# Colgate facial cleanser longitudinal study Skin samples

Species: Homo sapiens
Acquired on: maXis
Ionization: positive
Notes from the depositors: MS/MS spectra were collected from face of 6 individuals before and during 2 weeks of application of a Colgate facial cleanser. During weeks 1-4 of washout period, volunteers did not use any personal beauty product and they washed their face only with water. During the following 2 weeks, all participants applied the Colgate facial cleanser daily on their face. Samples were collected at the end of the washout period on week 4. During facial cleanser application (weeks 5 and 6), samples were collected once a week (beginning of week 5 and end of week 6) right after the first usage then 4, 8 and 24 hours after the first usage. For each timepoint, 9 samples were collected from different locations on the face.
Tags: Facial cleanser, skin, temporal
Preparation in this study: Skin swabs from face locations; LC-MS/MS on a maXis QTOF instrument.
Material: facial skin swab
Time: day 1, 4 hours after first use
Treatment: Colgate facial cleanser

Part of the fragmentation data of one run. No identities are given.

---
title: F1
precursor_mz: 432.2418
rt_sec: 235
ms2:
  245.1503: 100
  183.0967: 83
  189.1077: 72
  379.2874: 70
  181.0422: 63
  414.2474: 55
  165.0762: 54
  127.1252: 52
  397.1829: 52
  81.0681: 51
  227.1230: 51
  395.2432: 51
  415.2192: 50
  314.2179: 49

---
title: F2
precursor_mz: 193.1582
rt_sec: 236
ms2:
  175.1463: 100
  193.1606: 99
  135.1182: 38
  135.0400: 26
  93.0713: 21
  137.0924: 14
  170.0007: 13

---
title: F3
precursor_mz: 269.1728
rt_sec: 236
ms2:
  269.1695: 100
  121.0981: 14
  133.0908: 14
  105.0358: 14
  210.1982: 13
  125.0975: 12
  207.1634: 12
  252.1684: 12
  165.0585: 12
  151.1034: 11
  178.1378: 11
  227.2125: 11
  179.0946: 10
  100.0441: 10

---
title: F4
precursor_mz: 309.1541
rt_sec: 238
ms2:
  275.1996: 100
  293.2141: 82
  291.1899: 72
  265.2093: 40
  211.0811: 35
  136.0743: 32
  178.0792: 31
  135.0891: 31
  155.1070: 31
  307.1968: 31
  173.0768: 30
  173.1112: 30
  255.0876: 30
  307.1511: 30

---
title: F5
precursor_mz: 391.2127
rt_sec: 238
ms2:
  389.2406: 100
  354.2652: 98
  359.2009: 84
  373.2407: 76
  372.2757: 75
  372.2966: 71
  141.0939: 70
  110.0699: 68
  234.1509: 67
  181.0820: 65
  263.1299: 65
  273.1920: 61
  333.2475: 60
  197.1310: 58

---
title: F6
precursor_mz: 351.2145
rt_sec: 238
ms2:
  349.1947: 100
  277.2060: 35
  315.1924: 22
  333.2012: 21
  259.2083: 19
  305.1201: 19
  93.0670: 18
  177.1275: 18
  251.1132: 17
  159.1029: 16
  123.0367: 15
  229.1466: 15
  109.1027: 15
  335.2116: 15

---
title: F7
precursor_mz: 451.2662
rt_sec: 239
ms2:
  451.2610: 100
  449.2445: 23
  251.1282: 11
  127.0698: 10
  433.2493: 10
  223.1278: 8
  335.1780: 8
  449.3354: 7
  289.1549: 7
  393.2282: 7
  241.0799: 6
  243.1614: 6
  311.0833: 6
  295.0999: 5

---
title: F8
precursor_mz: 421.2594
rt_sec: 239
ms2:
  419.2377: 100
  229.1404: 47
  269.1704: 38
  270.1734: 35
  163.1126: 33
  110.1029: 31
  369.2443: 31
  363.2182: 30
  167.0743: 27
  261.1130: 26
  307.1427: 25
  172.0482: 25
  187.0973: 24
  255.1373: 24

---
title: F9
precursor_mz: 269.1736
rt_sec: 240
ms2:
  269.1771: 100
  149.1318: 21
  95.0823: 13
  99.0786: 12
  247.0782: 10
  211.1338: 9
  101.0586: 9
  178.1357: 9
  125.0953: 8
  114.0583: 8
  205.1691: 8
  228.0754: 8
  229.2183: 8
  215.1883: 7

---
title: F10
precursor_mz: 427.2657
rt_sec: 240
ms2:
  427.2684: 100
  93.0684: 11
  425.2903: 10
  151.1169: 8
  266.1345: 7
  217.1167: 7
  307.1486: 7
  251.1670: 7
  331.1968: 7
  157.1014: 7
  185.0402: 7
  390.2661: 6
  99.0447: 6
  411.2178: 6

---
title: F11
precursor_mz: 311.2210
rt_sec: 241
ms2:
  275.1944: 100
  309.2040: 61
  293.2151: 50
  294.2100: 48
  295.2060: 45
  277.1463: 36
  151.1029: 35
  91.0540: 34
  187.1431: 32
  123.0753: 30
  309.1702: 30
  179.0325: 29
  141.0987: 28
  273.1883: 28

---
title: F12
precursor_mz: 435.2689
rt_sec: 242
ms2:
  435.2692: 100
  433.2588: 16
  417.2555: 12
  433.1888: 7
  227.1179: 6
  399.2345: 6
  251.1590: 6
  261.1035: 6
  419.2513: 5
  203.1048: 5
  419.2835: 4
  317.2078: 4
  169.1212: 4
  229.1576: 4

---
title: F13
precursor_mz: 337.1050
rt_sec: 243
ms2:
  335.2042: 100
  335.1749: 64
  164.0640: 63
  115.0777: 60
  178.1246: 60
  204.1322: 53
  276.1661: 53
  335.2712: 52
  257.1087: 50
  293.1998: 50
  163.1137: 45
  255.1491: 44
  231.0888: 42
  257.1500: 42

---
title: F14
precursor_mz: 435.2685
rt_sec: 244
ms2:
  435.2695: 100
  433.2487: 14
  177.0523: 11
  419.2648: 8
  227.1238: 6
  209.0767: 5
  120.0725: 5
  167.0632: 4
  231.1167: 4
  125.0886: 4
  116.0660: 4
  417.2722: 4
  161.0930: 4
  401.1937: 4

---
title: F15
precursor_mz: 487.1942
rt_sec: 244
ms2:
  325.1472: 100
  261.1096: 32
  326.1479: 25
  485.2449: 23
  219.1012: 11
  122.0655: 8
  155.1049: 8
  178.0639: 8
  101.0590: 8
  157.0978: 7
  177.0563: 7
  340.1443: 7
  236.0830: 7
  331.1743: 7

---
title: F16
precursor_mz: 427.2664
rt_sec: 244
ms2:
  427.2633: 100
  233.1790: 59
  175.1315: 47
  153.0907: 46
  213.1362: 40
  377.2585: 39
  291.1534: 37
  411.2514: 37
  183.0921: 36
  209.0773: 31
  209.1507: 30
  403.7527: 30
  349.1652: 29
  185.1274: 29

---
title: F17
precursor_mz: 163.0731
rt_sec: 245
ms2:
  163.0742: 100
  105.0286: 41
  131.0441: 5
  103.0540: 3

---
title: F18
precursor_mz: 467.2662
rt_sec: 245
ms2:
  467.2625: 100
  465.2572: 38
  251.1215: 29
  449.2689: 17
  450.2796: 10
  257.1836: 7
  335.2215: 7
  143.1042: 7
  193.1175: 7
  133.1011: 7
  449.2359: 7
  183.0980: 6
  137.1378: 6
  245.1351: 6

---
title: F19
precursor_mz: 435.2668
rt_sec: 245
ms2:
  435.2695: 100
  433.2596: 13
  209.0860: 11
  183.0623: 7
  335.1638: 6
  148.0545: 6
  227.1233: 6
  433.1817: 5
  419.2910: 5
  235.1003: 5
  251.1191: 5
  335.1949: 5
  398.2683: 4
  207.1403: 4

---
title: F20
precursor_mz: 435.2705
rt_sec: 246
ms2:
  435.2691: 100
  433.2404: 11
  335.1807: 7
  173.1199: 6
  245.1475: 6
  177.1120: 5
  416.1927: 5
  417.2616: 5
  221.0065: 5
  209.0781: 5
  309.2028: 5
  319.1436: 5
  417.2236: 5
  225.0706: 5

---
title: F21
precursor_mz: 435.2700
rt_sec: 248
ms2:
  435.2747: 100
  433.2431: 18
  417.2558: 11
  433.2072: 8
  433.2800: 8
  399.2529: 6
  319.1449: 6
  208.0796: 5
  101.0612: 5
  201.1277: 5
  159.1115: 5
  378.2151: 5
  331.1796: 4
  108.0476: 4

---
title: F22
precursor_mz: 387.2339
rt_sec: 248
ms2:
  387.2394: 100
  235.0977: 32
  113.0556: 27
  125.0935: 20
  245.1220: 20
  189.1057: 19
  186.1203: 17
  351.1272: 17
  167.1045: 16
  359.1621: 16
  187.1108: 16
  351.2446: 15
  183.0520: 15
  167.0669: 14

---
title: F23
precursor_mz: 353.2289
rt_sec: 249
ms2:
  353.2275: 100
  351.2162: 11
  351.1872: 4
  317.1998: 2
  208.1456: 1
  326.1248: 1
  138.0538: 1
  95.0520: 1
  291.1588: 1
  341.0797: 1
  83.0840: 1
  123.1189: 1
  239.1192: 1
  247.1633: 1

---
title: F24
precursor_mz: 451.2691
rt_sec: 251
ms2:
  451.2654: 100
  449.2487: 36
  449.2057: 18
  251.1206: 13
  415.2664: 13
  265.1358: 11
  309.1626: 10
  432.2254: 9
  231.1383: 9
  178.1171: 9
  123.0452: 8
  293.1455: 8
  181.1261: 8
  167.0672: 8

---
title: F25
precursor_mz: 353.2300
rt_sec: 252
ms2:
  351.2208: 100
  191.1095: 28
  268.0514: 27
  334.1755: 25
  149.0953: 24
  231.1153: 23
  311.1803: 23
  149.1434: 22
  173.0964: 21
  188.1278: 21
  211.0795: 19
  229.1729: 19
  238.1414: 19
  182.1298: 16

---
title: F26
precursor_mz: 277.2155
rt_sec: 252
ms2:
  277.2120: 100
  233.1303: 29
  121.0658: 21
  95.0840: 19
  177.1282: 18
  245.0258: 18
  155.0772: 18
  185.1371: 17
  189.1670: 16
  221.1289: 14
  260.1351: 14
  178.0841: 13
  257.1619: 13
  260.2123: 12

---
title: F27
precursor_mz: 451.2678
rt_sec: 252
ms2:
  451.2701: 100
  449.2610: 40
  309.1694: 21
  433.2625: 13
  95.0487: 11
  209.1136: 11
  333.2144: 10
  335.1881: 10
  325.1956: 9
  415.2977: 9
  435.2268: 9
  134.0761: 9
  127.0725: 9
  239.1738: 8

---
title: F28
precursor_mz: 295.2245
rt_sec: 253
ms2:
  277.2169: 100
  295.2238: 81
  189.1028: 22
  147.1174: 21
  151.0964: 21
  95.0824: 19
  293.1668: 18
  250.2137: 17
  86.0949: 16
  237.2307: 16
  293.1930: 16
  157.0519: 15
  135.1250: 15
  237.1201: 15

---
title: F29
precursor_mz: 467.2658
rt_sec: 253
ms2:
  467.2656: 100
  465.2444: 30
  177.1247: 16
  221.1464: 15
  99.0434: 14
  449.2610: 14
  251.1211: 12
  125.0935: 11
  448.2415: 10
  349.1967: 10
  100.0503: 10
  223.1128: 10
  217.1485: 9
  450.2533: 8

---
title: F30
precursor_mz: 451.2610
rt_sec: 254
ms2:
  449.2498: 100
  207.1360: 17
  333.1608: 16
  225.1030: 16
  335.2106: 16
  370.2841: 14
  135.0393: 14
  406.2596: 14
  335.1857: 13
  221.1256: 12
  343.2628: 12
  95.0559: 11
  349.1825: 11
  104.0703: 11

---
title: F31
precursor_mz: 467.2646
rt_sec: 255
ms2:
  467.2688: 100
  449.2608: 35
  450.2726: 33
  465.2512: 28
  99.0492: 24
  464.2470: 16
  465.1979: 14
  267.1152: 12
  171.1228: 11
  280.1824: 11
  212.1087: 10
  135.1209: 10
  355.1908: 10
  319.1826: 10

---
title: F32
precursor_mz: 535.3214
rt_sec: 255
ms2:
  535.3294: 100
  533.3024: 53
  533.3381: 43
  533.2608: 22
  289.1406: 15
  519.3307: 14
  475.2942: 14
  293.1908: 13
  419.2359: 13
  171.0996: 12
  497.2874: 12
  89.0479: 11
  153.0929: 11
  226.0958: 11

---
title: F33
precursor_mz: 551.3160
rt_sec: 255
ms2:
  549.3206: 100
  184.0723: 75
  535.3484: 37
  435.2362: 32
  309.1797: 26
  409.2312: 24
  156.0807: 23
  433.2330: 23
  221.1195: 22
  475.2843: 22
  442.1512: 22
  549.3917: 21
  311.1719: 20
  223.1005: 20

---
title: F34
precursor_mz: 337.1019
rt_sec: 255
ms2:
  335.2221: 100
  275.0705: 67
  335.1862: 67
  137.1310: 58
  125.0992: 52
  139.0335: 51
  158.0985: 48
  179.1406: 48
  178.1191: 45
  293.1701: 44
  189.0655: 43
  208.1126: 42
  334.2153: 41
  201.1605: 40

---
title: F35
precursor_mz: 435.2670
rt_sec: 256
ms2:
  245.1364: 100
  435.2688: 49
  227.1252: 40
  246.1413: 38
  415.2323: 27
  433.2491: 23
  189.1076: 20
  208.0734: 19
  433.1994: 15
  226.0810: 15
  97.0991: 15
  181.0464: 13
  225.0747: 12
  171.1017: 11

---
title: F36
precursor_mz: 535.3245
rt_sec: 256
ms2:
  533.2991: 100
  533.2560: 60
  267.1507: 37
  477.2697: 36
  183.0612: 33
  249.1486: 33
  461.2516: 30
  212.1343: 29
  491.3051: 29
  333.1597: 28
  133.0858: 27
  123.0572: 26
  416.2277: 26
  333.1956: 25

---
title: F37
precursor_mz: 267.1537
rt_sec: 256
ms2:
  267.1533: 100
  172.0885: 24
  95.0565: 17
  99.0830: 16
  207.1432: 15
  149.0917: 14
  249.1075: 13
  107.0747: 13
  249.1576: 13
  209.1112: 12
  178.1019: 12
  109.0712: 12
  193.1489: 11
  221.1286: 11

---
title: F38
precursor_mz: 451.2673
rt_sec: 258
ms2:
  245.1391: 100
  451.2679: 87
  449.2527: 60
  415.2406: 58
  416.2401: 40
  193.1212: 31
  171.1037: 29
  233.0831: 24
  246.1512: 21
  207.1032: 18
  189.1089: 18
  221.1196: 17
  95.0479: 17
  227.1306: 17

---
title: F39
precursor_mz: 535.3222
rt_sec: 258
ms2:
  533.3016: 100
  231.1282: 53
  309.1553: 47
  319.1789: 40
  321.1677: 38
  317.2133: 34
  518.3394: 32
  184.0537: 27
  487.2705: 26
  149.0276: 23
  267.1926: 23
  377.2411: 23
  517.3054: 23
  210.1395: 22

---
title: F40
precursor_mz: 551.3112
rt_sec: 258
ms2:
  551.3153: 100
  549.3026: 50
  335.1801: 41
  548.3053: 21
  309.1206: 21
  337.1914: 20
  549.3752: 19
  225.1074: 19
  265.1274: 19
  156.1156: 18
  337.1111: 17
  377.2573: 16
  285.1917: 16
  184.0623: 16

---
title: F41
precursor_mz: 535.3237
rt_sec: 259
ms2:
  535.3237: 100
  533.3165: 17
  533.3027: 16
  133.0857: 10
  192.0840: 8
  243.1055: 7
  475.2765: 7
  221.1421: 6
  338.3440: 6
  181.1143: 6
  251.1233: 6
  293.1294: 6
  417.2306: 6
  284.1751: 6

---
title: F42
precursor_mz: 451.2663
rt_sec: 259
ms2:
  449.2572: 100
  245.1410: 91
  227.1329: 66
  433.2591: 59
  249.0999: 57
  228.1206: 54
  233.0699: 52
  393.2293: 51
  335.1803: 51
  415.2275: 46
  291.1134: 44
  167.0703: 43
  353.2233: 43
  273.1983: 41

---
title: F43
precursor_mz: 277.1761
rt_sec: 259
ms2:
  217.1426: 100
  259.1687: 40
  125.0971: 28
  117.0681: 23
  145.0942: 23
  191.0845: 23
  111.0856: 21
  152.0649: 21
  189.1153: 19
  127.0794: 19
  223.1653: 17
  192.0882: 16
  263.0893: 16
  159.1160: 16

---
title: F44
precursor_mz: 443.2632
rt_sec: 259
ms2:
  425.2034: 100
  232.1604: 96
  411.2665: 92
  183.0979: 88
  207.1189: 80
  109.0967: 78
  144.0660: 77
  409.2397: 77
  373.2061: 76
  199.1409: 75
  225.1151: 75
  144.1145: 74
  278.2152: 74
  351.2773: 74

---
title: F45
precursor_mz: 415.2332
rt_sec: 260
ms2:
  189.1107: 100
  227.1293: 59
  191.0681: 49
  167.0697: 45
  413.1699: 31
  413.2277: 31
  356.1244: 30
  125.1022: 29
  179.0724: 28
  250.1453: 27
  234.1316: 27
  181.0522: 26
  228.1034: 26
  99.0816: 25

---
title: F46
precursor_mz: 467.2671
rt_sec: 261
ms2:
  467.2686: 100
  465.2539: 42
  99.0426: 39
  267.1581: 34
  109.1023: 22
  249.1088: 22
  330.1145: 21
  167.0979: 21
  449.2478: 21
  230.1544: 20
  173.0994: 20
  245.0715: 20
  149.0571: 18
  212.1335: 18

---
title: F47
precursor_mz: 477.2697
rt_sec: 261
ms2:
  475.2565: 100
  245.1297: 47
  261.1070: 30
  459.2901: 28
  475.2145: 28
  175.0450: 22
  188.1004: 22
  185.1633: 21
  461.2954: 20
  359.1573: 20
  219.1490: 19
  331.1379: 19
  203.1298: 18
  316.2143: 18

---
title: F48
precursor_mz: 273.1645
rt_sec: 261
ms2:
  245.1361: 100
  273.1632: 52
  85.0650: 35
  227.1313: 30
  239.1320: 22
  120.0435: 22
  97.0936: 21
  133.0986: 18
  127.1113: 18
  181.1230: 17
  177.1312: 17
  176.0316: 15
  246.1461: 12
  196.0972: 11

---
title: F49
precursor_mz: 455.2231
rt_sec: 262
ms2:
  453.2737: 100
  453.3025: 99
  125.0936: 85
  95.0436: 82
  207.1473: 78
  187.0916: 75
  258.1349: 68
  281.2220: 67
  99.0393: 63
  280.1120: 61
  363.1429: 60
  294.1826: 59
  101.0525: 57
  340.1547: 54

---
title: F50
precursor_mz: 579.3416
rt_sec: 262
ms2:
  579.3348: 100
  577.3397: 34
  577.2883: 13
  133.0858: 11
  197.1341: 10
  117.0904: 9
  371.2175: 9
  311.2292: 9
  576.3295: 9
  271.2060: 8
  245.1772: 8
  177.0419: 7
  323.1646: 7
  548.3295: 7

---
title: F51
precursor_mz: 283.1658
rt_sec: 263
ms2:
  135.1210: 100
  220.1444: 71
  151.1172: 67
  281.1311: 66
  107.0452: 65
  207.1008: 55
  241.1071: 55
  163.1487: 54
  223.2018: 52
  205.1654: 47
  266.2537: 47
  247.1742: 45
  263.1702: 45
  225.0901: 44

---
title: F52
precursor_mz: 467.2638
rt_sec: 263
ms2:
  467.2625: 100
  465.2438: 68
  465.2881: 51
  209.1149: 35
  299.1125: 32
  179.0760: 29
  421.2409: 26
  99.0445: 24
  100.0458: 23
  325.1554: 22
  263.1211: 21
  401.2003: 21
  273.1484: 21
  251.1346: 20

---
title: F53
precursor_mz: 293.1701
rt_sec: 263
ms2:
  293.1666: 100
  291.1950: 66
  109.0654: 43
  91.0531: 41
  181.1264: 35
  277.2095: 34
  275.1332: 33
  239.2128: 32
  163.1133: 32
  97.1033: 31
  151.0709: 29
  174.0606: 29
  211.0903: 29
  177.0808: 27

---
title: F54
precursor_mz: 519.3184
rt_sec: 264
ms2:
  517.2810: 100
  501.2763: 50
  109.0666: 49
  383.2580: 47
  485.3063: 47
  186.0949: 46
  503.3335: 45
  223.1378: 44
  137.0547: 43
  501.3183: 42
  193.1253: 40
  265.1735: 39
  343.1702: 38
  153.0853: 38

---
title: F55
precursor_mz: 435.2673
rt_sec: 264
ms2:
  435.2701: 100
  433.2559: 43
  118.0508: 10
  125.0960: 8
  318.2030: 8
  417.2654: 8
  304.1715: 7
  403.1454: 7
  274.1780: 7
  119.0513: 7
  433.2996: 6
  173.1163: 6
  163.1118: 6
  267.1516: 6

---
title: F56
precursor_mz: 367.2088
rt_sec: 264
ms2:
  367.2079: 100
  365.1945: 29
  175.0014: 19
  193.1163: 19
  245.1587: 18
  127.1077: 18
  205.1639: 17
  160.1138: 17
  180.0943: 16
  143.1046: 15
  189.1279: 15
  179.0690: 14
  209.1174: 14
  189.1005: 14

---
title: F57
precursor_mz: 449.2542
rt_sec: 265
ms2:
  449.2495: 100
  447.2391: 35
  156.0776: 26
  233.0784: 17
  367.1978: 15
  235.0936: 13
  250.1542: 11
  109.1004: 10
  183.0973: 10
  207.0979: 10
  125.0556: 9
  181.1231: 9
  187.1147: 9
  177.0856: 9

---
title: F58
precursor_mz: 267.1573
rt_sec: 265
ms2:
  267.1588: 100
  249.1341: 15
  111.0834: 15
  141.0835: 14
  233.2430: 14
  220.1759: 13
  174.9903: 12
  251.1608: 11
  127.1388: 10
  208.1260: 10
  233.1521: 9
  248.2102: 5
  249.2655: 3

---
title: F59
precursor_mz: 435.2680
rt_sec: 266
ms2:
  435.2745: 100
  433.2897: 34
  433.2576: 28
  433.2181: 22
  227.1264: 19
  255.2381: 18
  123.0795: 16
  207.1488: 14
  375.1673: 14
  281.1650: 14
  274.1753: 13
  317.1290: 13
  107.0426: 13
  163.0824: 13

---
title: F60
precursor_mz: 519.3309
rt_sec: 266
ms2:
  519.3265: 100
  517.3054: 49
  404.2021: 15
  309.1755: 15
  485.2892: 14
  295.0265: 13
  143.1119: 13
  463.3097: 12
  405.2728: 12
  263.1719: 12
  499.2911: 12
  146.0756: 12
  447.2788: 12
  163.1053: 12

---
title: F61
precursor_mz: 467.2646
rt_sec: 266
ms2:
  465.2647: 100
  467.2683: 75
  465.3116: 52
  157.0848: 34
  107.0773: 33
  109.0633: 29
  268.1702: 24
  429.2897: 23
  299.1155: 22
  99.0591: 22
  435.3434: 22
  261.1925: 21
  412.2922: 21
  329.1841: 21

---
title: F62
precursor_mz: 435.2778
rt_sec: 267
ms2:
  435.2730: 100
  433.2552: 32
  255.2278: 31
  256.2345: 14
  417.2552: 12
  99.0482: 11
  93.0716: 9
  139.1061: 7
  401.2537: 7
  249.2087: 7
  319.1851: 6
  185.0122: 6
  207.0619: 6
  103.0558: 6

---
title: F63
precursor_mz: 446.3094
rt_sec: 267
ms2:
  156.0756: 100
  110.0715: 19
  427.2288: 18
  239.1242: 17
  348.1730: 16
  261.1943: 16
  111.0758: 15
  429.3015: 14
  189.1097: 14
  357.2400: 14
  165.0875: 13
  431.2608: 13
  429.2280: 13
  100.1151: 13

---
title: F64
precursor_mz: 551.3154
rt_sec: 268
ms2:
  551.3134: 100
  335.1797: 58
  549.3005: 52
  266.1421: 33
  548.2952: 27
  535.2816: 24
  224.1011: 23
  548.3542: 22
  262.2268: 21
  251.1317: 19
  233.1164: 19
  505.3056: 18
  171.1209: 16
  329.1150: 16

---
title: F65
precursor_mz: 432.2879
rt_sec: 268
ms2:
  255.2315: 100
  417.2342: 93
  237.2131: 64
  143.1063: 63
  377.2719: 61
  99.0421: 59
  140.0834: 56
  399.2517: 50
  91.0581: 49
  165.0856: 49
  430.2560: 46
  118.0476: 46
  177.0535: 46
  112.0370: 43

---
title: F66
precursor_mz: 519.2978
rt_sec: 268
ms2:
  517.2910: 100
  272.1972: 51
  445.3224: 47
  125.1011: 45
  481.3370: 45
  133.0796: 43
  232.0946: 43
  213.1203: 40
  225.1128: 39
  311.1772: 39
  97.0633: 38
  344.2462: 37
  420.2853: 36
  113.0635: 36

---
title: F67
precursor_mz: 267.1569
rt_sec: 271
ms2:
  267.1534: 100
  176.0784: 21
  81.0685: 18
  109.1006: 17
  265.1384: 15
  209.1229: 12
  185.1249: 12
  233.1541: 12
  139.0610: 11
  153.1000: 11
  187.1424: 10
  250.1939: 10
  113.0619: 9
  205.1081: 8

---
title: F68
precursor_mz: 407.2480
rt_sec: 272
ms2:
  407.2424: 100
  207.1330: 29
  81.0642: 27
  249.1429: 24
  370.1990: 24
  213.0739: 23
  181.0500: 21
  277.1570: 21
  405.1366: 21
  203.1038: 20
  288.1262: 19
  155.1131: 19
  329.1192: 19
  184.0639: 18

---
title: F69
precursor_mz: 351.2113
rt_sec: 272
ms2:
  349.2059: 100
  188.1449: 71
  119.0591: 63
  333.2107: 62
  332.2227: 61
  137.1032: 58
  201.1617: 50
  208.0817: 50
  107.0817: 47
  113.1000: 46
  329.3342: 46
  284.0371: 45
  144.1156: 44
  267.1317: 44

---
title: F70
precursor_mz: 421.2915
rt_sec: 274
ms2:
  421.2916: 100
  419.2329: 22
  419.2606: 19
  403.2779: 11
  167.0808: 9
  384.2138: 9
  273.1566: 9
  147.1149: 8
  199.1467: 8
  277.1790: 8
  401.2202: 7
  95.0499: 7
  275.1672: 7
  249.1328: 7

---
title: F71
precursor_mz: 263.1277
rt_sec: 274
ms2:
  245.1846: 100
  139.1136: 79
  170.0665: 77
  163.1183: 59
  193.0938: 57
  261.1917: 56
  145.0714: 53
  189.0491: 53
  188.1118: 51
  196.9912: 43
  173.1283: 42
  245.2148: 41
  247.1468: 29

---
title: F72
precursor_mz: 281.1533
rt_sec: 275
ms2:
  281.1493: 100
  211.0670: 60
  107.0487: 37
  199.0704: 37
  187.1110: 30
  173.1302: 29
  133.0593: 25
  221.1006: 25
  171.1176: 21
  188.1138: 19
  191.0669: 18
  131.0433: 17
  165.0609: 17
  236.1573: 17

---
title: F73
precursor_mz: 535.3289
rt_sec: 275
ms2:
  533.3067: 100
  533.2213: 27
  133.0998: 25
  184.0722: 23
  337.1582: 23
  251.1349: 22
  221.0836: 21
  125.0590: 20
  372.1851: 20
  223.1182: 19
  129.0895: 19
  135.0796: 19
  393.2208: 19
  346.1573: 17

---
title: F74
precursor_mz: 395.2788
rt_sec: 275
ms2:
  377.2559: 100
  393.2466: 67
  393.2229: 65
  133.1014: 61
  378.2450: 48
  295.2293: 47
  165.1165: 44
  163.1020: 42
  121.0438: 38
  119.0534: 38
  181.0940: 36
  143.0920: 35
  283.1985: 34
  375.2248: 33

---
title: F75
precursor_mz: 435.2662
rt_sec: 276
ms2:
  435.2657: 100
  433.2506: 28
  361.1969: 5
  359.2127: 4
  320.1841: 4
  97.0630: 4
  335.1750: 4
  267.0525: 4
  309.1984: 4
  319.1783: 4
  125.0850: 3
  301.2147: 3
  205.1465: 3
  221.1134: 3

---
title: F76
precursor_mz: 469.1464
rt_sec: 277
ms2:
  469.1486: 100
  267.1566: 14
  111.0867: 10
  205.1127: 8
  253.1787: 8
  433.2639: 8
  428.1581: 7
  302.1762: 7
  390.2058: 7
  277.1286: 6
  187.1459: 6
  265.1454: 6
  135.0347: 6
  245.1337: 6

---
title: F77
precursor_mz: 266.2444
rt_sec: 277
ms2:
  266.2459: 100
  163.1126: 12
  258.0785: 10
  234.2144: 9
  129.1037: 9
  153.1269: 8
  151.1112: 7
  249.2177: 7
  249.1488: 6
  165.0901: 5
  236.2409: 5
  180.0992: 5
  137.0909: 5
  159.0744: 5

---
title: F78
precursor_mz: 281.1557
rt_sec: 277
ms2:
  279.1442: 100
  249.1513: 99
  131.0455: 91
  177.0867: 90
  159.0748: 84
  131.0638: 79
  235.0906: 68
  235.1087: 68
  118.0692: 62
  263.1623: 60
  193.0926: 59
  228.1375: 57
  217.1480: 53
  239.1052: 51

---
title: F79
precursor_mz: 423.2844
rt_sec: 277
ms2:
  241.2305: 100
  240.2328: 82
  421.2580: 65
  240.1902: 53
  421.2249: 46
  421.1920: 35
  166.0429: 27
  165.0485: 27
  327.1664: 26
  404.2851: 24
  167.0767: 24
  259.1812: 23
  305.1714: 23
  384.1551: 20

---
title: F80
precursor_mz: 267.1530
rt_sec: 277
ms2:
  264.2227: 100
  251.2024: 83
  223.1302: 82
  125.0542: 80
  221.0687: 80
  257.0852: 80
  175.1451: 77
  189.0074: 76
  111.9841: 74
  177.1311: 74
  249.1535: 72
  95.0874: 70
  222.1765: 68
  251.1597: 60

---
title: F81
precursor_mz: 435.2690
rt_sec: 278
ms2:
  433.2406: 100
  319.1902: 83
  416.2374: 38
  161.1296: 31
  377.2379: 30
  417.2480: 28
  361.1851: 27
  264.1641: 26
  335.1765: 26
  217.1300: 25
  247.1307: 25
  162.0239: 24
  390.1877: 23
  202.0772: 22

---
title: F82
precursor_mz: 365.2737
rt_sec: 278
ms2:
  127.0726: 100
  262.2209: 86
  347.2166: 82
  307.2752: 73
  240.2360: 71
  95.0829: 68
  195.1060: 62
  135.1044: 62
  151.0751: 61
  267.1425: 56
  123.0800: 54
  113.0683: 52
  327.2336: 52
  203.1492: 50

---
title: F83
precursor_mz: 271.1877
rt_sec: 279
ms2:
  155.1418: 100
  271.1848: 93
  95.0798: 34
  137.1307: 25
  240.2362: 25
  97.0995: 21
  235.1651: 16
  234.1864: 15
  254.2560: 15
  133.0443: 15
  253.1884: 15
  229.2177: 14
  191.0908: 13
  243.1102: 13

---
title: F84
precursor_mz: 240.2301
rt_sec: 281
ms2:
  240.2281: 100
  163.0727: 35
  97.0916: 11
  139.1181: 11
  105.0633: 7
  115.1127: 7
  97.0632: 6
  141.0903: 5

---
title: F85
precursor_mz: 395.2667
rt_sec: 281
ms2:
  359.2414: 100
  393.2315: 85
  378.2557: 73
  209.1566: 63
  111.0291: 57
  376.1711: 56
  277.1287: 54
  377.2349: 54
  377.2675: 54
  340.1945: 53
  392.9589: 52
  137.0670: 51
  295.2374: 50
  104.0640: 49

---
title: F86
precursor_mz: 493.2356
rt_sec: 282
ms2:
  491.2760: 100
  231.1292: 52
  305.1226: 47
  491.2295: 45
  249.1125: 36
  349.1962: 36
  173.1378: 33
  93.0674: 33
  239.1664: 33
  254.1735: 31
  95.0810: 31
  123.0343: 31
  223.1266: 30
  355.2127: 30

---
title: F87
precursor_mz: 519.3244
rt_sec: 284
ms2:
  519.3299: 100
  517.3091: 35
  503.3364: 24
  333.1721: 19
  501.3092: 13
  123.0955: 13
  377.2612: 13
  502.3207: 13
  195.1208: 13
  175.0740: 12
  480.4485: 12
  143.1262: 12
  173.1177: 12
  208.1089: 12

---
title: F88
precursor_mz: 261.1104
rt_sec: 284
ms2:
  157.1058: 100
  202.0906: 86
  95.0557: 74
  259.1239: 69
  127.0700: 63
  227.1281: 61
  97.1054: 41
  259.2348: 24

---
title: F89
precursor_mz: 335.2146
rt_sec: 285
ms2:
  295.1288: 100
  255.2171: 79
  189.0952: 76
  333.2074: 75
  242.2423: 64
  266.1843: 50
  291.2073: 49
  237.1565: 45
  237.0947: 42
  290.1525: 42
  190.1012: 38
  167.0714: 31
  333.2834: 31
  317.2614: 27

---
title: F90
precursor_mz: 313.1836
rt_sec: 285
ms2:
  311.1341: 100
  158.1103: 75
  137.1252: 65
  296.2000: 65
  207.1424: 63
  295.2274: 62
  183.0901: 61
  105.0308: 59
  107.0885: 58
  136.1199: 56
  233.1899: 51
  270.2383: 50
  214.1438: 47
  230.1355: 44

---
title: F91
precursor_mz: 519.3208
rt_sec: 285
ms2:
  519.3149: 100
  517.2986: 23
  503.3326: 16
  517.2490: 11
  95.0812: 10
  177.1183: 10
  227.1656: 10
  375.2418: 10
  358.1248: 9
  499.2823: 9
  308.2094: 9
  215.1460: 8
  226.0967: 8
  463.3303: 8
